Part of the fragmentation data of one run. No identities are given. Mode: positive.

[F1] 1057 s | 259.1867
[243.8688, 24] [241.0578, 124] [240.2471, 118] [240.0467, 111] [239.0619, 227] [231.1469, 42] [230.2545, 184] [201.0239, 42] [200.0842, 31] [199.2093, 38] [187.0624, 77] [185.8835, 24] [173.9535, 999] [157.9286, 26] [123.0842, 31]

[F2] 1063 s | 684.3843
[670.4697, 32] [670.2509, 36] [668.4424, 68] [667.6337, 212] [666.8250, 59] [666.6147, 486] [664.8676, 28] [648.6103, 47] [640.2945, 26] [630.6693, 25] [535.6078, 36] [534.6184, 34] [431.0740, 72] [430.0488, 286] [429.0181, 999] [374.9033, 25] [362.9088, 29] [361.8254, 33] [360.8537, 47] [359.9512, 69] [359.1143, 24] [358.8848, 24] [357.0378, 38] [356.0674, 56] [355.0533, 271] [324.9492, 41] [284.9359, 41] [269.0002, 54]

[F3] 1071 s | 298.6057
[288.8344, 266] [282.3029, 549] [281.1171, 878] [280.7408, 726] [280.1955, 777] [279.8027, 465] [279.2778, 316] [278.9851, 410] [278.1690, 297] [275.7779, 456] [274.7634, 334] [273.8268, 724] [268.8344, 362] [256.1317, 310] [252.9129, 803] [252.0846, 503] [250.7346, 332] [241.1691, 678] [217.0218, 431] [213.8962, 261] [198.9906, 253] [197.1783, 672] [191.0530, 266] [186.9926, 999] [179.2038, 956] [150.1466, 298] [133.0081, 437]

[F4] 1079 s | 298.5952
[293.2099, 280] [284.0531, 186] [280.9790, 433] [280.3155, 776] [279.7114, 177] [279.2051, 999] [275.8164, 376] [274.8934, 333] [273.8006, 313] [270.9280, 344] [263.1987, 333] [253.2145, 427] [252.7731, 370] [239.2651, 463] [219.1578, 243] [215.0845, 247] [186.9103, 333] [185.9384, 228] [175.1156, 166] [171.1781, 345] [165.1468, 520] [162.9282, 181]

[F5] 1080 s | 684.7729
[668.4432, 96] [667.6260, 536] [666.8441, 127] [666.6316, 999] [649.5664, 45] [648.5833, 93] [630.5992, 46] [618.6301, 24] [431.0632, 46] [430.0409, 83] [429.0576, 253] [355.0987, 43] [282.2412, 42] [268.9585, 21]

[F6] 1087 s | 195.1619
[184.9897, 344] [175.8964, 324] [174.8322, 999] [153.8968, 722] [152.1488, 214] [152.0302, 265] [151.0843, 672] [135.0842, 500] [133.0736, 824] [116.9594, 290]

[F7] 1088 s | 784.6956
[767.4584, 395] [765.2672, 290] [764.6989, 670] [764.3661, 831] [763.0615, 300] [758.6052, 268] [758.1200, 307] [748.3829, 279] [742.4896, 688] [741.4374, 381] [738.3388, 450] [736.6685, 999] [736.4036, 378] [725.4850, 346] [724.4777, 417] [723.4442, 401] [721.3060, 362] [717.3029, 342] [682.7184, 330] [660.2017, 378] [618.1155, 306] [615.7798, 261] [610.4526, 269] [600.4072, 290] [598.1851, 419] [511.2210, 546] [459.1160, 289] [344.8969, 311]

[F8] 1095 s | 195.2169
[184.8656, 280] [179.0076, 209] [177.0426, 306] [176.8104, 388] [175.9246, 60] [170.9870, 176] [165.0914, 614] [151.0843, 999] [149.1782, 415] [135.0203, 120] [133.1421, 59] [108.0838, 406]

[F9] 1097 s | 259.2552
[249.2437, 57] [242.8705, 44] [242.1330, 89] [241.7726, 222] [240.9819, 116] [240.0783, 78] [239.0402, 37] [236.7773, 126] [235.7742, 580] [234.7816, 149] [233.7611, 46] [231.8972, 37] [230.7718, 33] [230.1828, 31] [229.9594, 45] [222.8655, 57] [216.9263, 87] [213.0392, 152] [211.0060, 73] [187.0595, 81] [173.9826, 999] [171.9279, 41] [148.0844, 67] [102.1382, 38]

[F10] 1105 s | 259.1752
[248.0531, 56] [243.8787, 67] [241.8410, 327] [241.1390, 79] [240.1191, 374] [239.7746, 178] [239.0677, 52] [238.0326, 45] [237.7405, 98] [236.8357, 297] [235.7900, 891] [232.1840, 104] [231.8845, 142] [231.0041, 105] [230.2722, 297] [216.9935, 196] [215.0500, 52] [213.0462, 206] [212.1837, 255] [200.2054, 41] [195.9282, 66] [189.1155, 64] [187.1119, 85] [174.9932, 42] [173.9773, 999] [166.9904, 61] [129.0220, 97] [127.1469, 52]

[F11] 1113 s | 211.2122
[195.2404, 316] [192.9818, 300] [191.7910, 428] [191.0998, 775] [190.2117, 680] [182.1478, 999] [179.2094, 627] [163.8965, 541] [149.0217, 340] [141.0949, 485] [133.0547, 391] [122.9338, 428] [107.1468, 713]

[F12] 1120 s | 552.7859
[543.0231, 105] [532.6135, 73] [523.9404, 73] [523.4111, 149] [523.0123, 116] [522.4829, 65] [521.0984, 67] [495.9833, 115] [494.9641, 99] [494.3520, 83] [493.8279, 122] [493.1888, 118] [492.7286, 64] [492.5822, 179] [492.2523, 83] [491.9117, 216] [491.3555, 86] [490.9897, 101] [490.6590, 72] [490.2374, 71] [478.2605, 63] [477.5823, 62] [474.1688, 71] [473.0629, 63] [472.0939, 70] [471.6966, 71] [362.8974, 74] [361.8815, 999]

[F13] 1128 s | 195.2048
[179.1465, 135] [177.0014, 999] [175.8998, 157] [175.0612, 270] [169.9811, 39] [165.1468, 50] [159.0527, 116] [151.1801, 189] [149.9593, 101] [136.0220, 56]

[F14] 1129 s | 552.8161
[538.8644, 82] [536.1318, 69] [533.5516, 59] [524.3396, 45] [524.0186, 76] [523.7321, 145] [523.2164, 59] [522.4393, 71] [501.3738, 51] [500.3872, 70] [498.5996, 47] [498.2715, 50] [497.9988, 71] [495.5463, 51] [495.0254, 110] [494.5643, 85] [494.2411, 70] [493.8232, 51] [492.8649, 120] [492.4763, 73] [492.0249, 85] [491.7295, 61] [491.2247, 87] [490.7530, 78] [478.5517, 59] [363.8769, 46] [362.8990, 112] [361.8832, 999]

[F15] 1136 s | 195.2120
[177.8959, 103] [177.1621, 206] [176.9482, 999] [175.8848, 156] [175.1157, 391] [170.9897, 41] [166.0209, 71] [165.0544, 290] [157.0211, 76] [152.8968, 94] [150.9905, 314] [149.9901, 131] [135.1776, 286] [118.1386, 41]

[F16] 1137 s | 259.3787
[255.7405, 85] [249.8506, 95] [243.9096, 71] [242.8706, 64] [242.0078, 144] [241.8029, 165] [241.2181, 60] [240.9198, 154] [240.2287, 140] [239.9371, 61] [238.7787, 49] [236.7709, 341] [235.7611, 742] [233.7716, 77] [231.2487, 53] [230.9386, 108] [217.0431, 166] [213.0689, 75] [212.8058, 57] [201.1163, 130] [200.2095, 72] [197.1467, 45] [187.0856, 66] [175.0293, 71] [174.0366, 999] [145.0836, 47] [123.1301, 75] [116.0910, 45]

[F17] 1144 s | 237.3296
[220.9141, 34] [219.0590, 130] [217.0362, 43] [206.9281, 23] [195.0392, 116] [191.0892, 31] [176.9900, 104] [176.1662, 42] [175.0750, 59] [150.0194, 114] [147.1158, 22] [133.1155, 30] [118.0529, 999]

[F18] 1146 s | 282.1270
[265.1964, 388] [263.2345, 162] [262.9952, 48] [259.7599, 73] [247.9132, 68] [247.1675, 999] [246.2383, 88] [245.1550, 72] [241.8643, 45] [241.7738, 290] [227.0554, 93] [226.0434, 145] [225.1573, 109] [193.1348, 66] [191.1652, 97] [177.1468, 112] [167.2180, 64] [155.0843, 65] [153.0519, 58] [146.9938, 116] [139.1212, 57] [137.1118, 103] [135.0784, 201] [124.9715, 50] [117.0845, 46] [111.1507, 59] [109.9902, 62] [107.1166, 61]

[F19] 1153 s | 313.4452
[297.2248, 866] [296.7737, 412] [296.2353, 359] [295.0810, 554] [290.8033, 269] [286.2405, 367] [285.7396, 692] [284.6843, 287] [283.0854, 266] [272.2112, 307] [257.1174, 505] [253.8343, 290] [251.1153, 311] [239.1390, 844] [238.1467, 334] [220.1795, 424] [210.1465, 234] [197.2406, 344] [187.2288, 381] [175.1156, 299] [166.1466, 249] [165.0968, 452] [163.0524, 264] [159.0261, 410] [153.1778, 216] [151.0540, 222] [135.1150, 270] [123.1479, 999]

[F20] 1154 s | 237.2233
[219.0560, 94] [218.0523, 103] [217.1125, 119] [213.8661, 27] [207.2063, 23] [200.0842, 40] [195.2210, 63] [195.0517, 193] [191.1329, 77] [190.9304, 75] [189.0729, 23] [176.9982, 168] [175.0600, 41] [171.1470, 26] [159.0253, 41] [150.0386, 23] [149.1182, 58] [143.1416, 60] [139.1062, 25] [131.0844, 36] [125.1469, 22] [118.9595, 27] [118.0409, 999] [107.9878, 34]

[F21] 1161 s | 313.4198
[308.2097, 667] [305.7682, 263] [297.1309, 376] [296.3063, 999] [295.2541, 570] [295.0535, 283] [286.0869, 240] [277.0531, 217] [269.0052, 245] [268.7822, 226] [268.0844, 241] [265.2092, 220] [257.2845, 984] [253.2805, 347] [253.0241, 721] [251.8969, 232] [239.2035, 390] [220.1154, 206] [211.2453, 244] [186.1156, 316] [181.1777, 343] [173.0968, 557] [172.0530, 291] [158.1156, 219] [150.1158, 230] [123.1346, 561] [107.1155, 214] [103.0236, 284]

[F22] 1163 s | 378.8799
[377.1109, 289] [367.8045, 323] [334.0085, 286] [310.2461, 329] [309.2227, 440] [307.2631, 215] [300.9256, 302] [295.1652, 431] [293.1444, 260] [285.7195, 189] [281.2078, 338] [253.1372, 999] [251.2196, 325] [243.1772, 188] [239.1248, 384] [227.2053, 169] [211.0462, 238] [201.1739, 282] [200.0965, 171] [199.1378, 230] [197.1402, 331] [195.1055, 232] [187.0832, 217] [185.1357, 231] [171.1265, 928] [159.1905, 846] [157.0380, 365] [133.1004, 205]

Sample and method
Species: Fungi
Instrument: amaZon X
Study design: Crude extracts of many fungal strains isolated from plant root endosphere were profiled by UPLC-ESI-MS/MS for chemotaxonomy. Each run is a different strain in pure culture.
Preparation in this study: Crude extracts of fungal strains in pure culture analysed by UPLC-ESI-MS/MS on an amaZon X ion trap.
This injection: material: crude extract of pure fungal culture; method: UPLC-ESI-MS/MS, amaZon X; setting: root endosphere isolate
Dataset: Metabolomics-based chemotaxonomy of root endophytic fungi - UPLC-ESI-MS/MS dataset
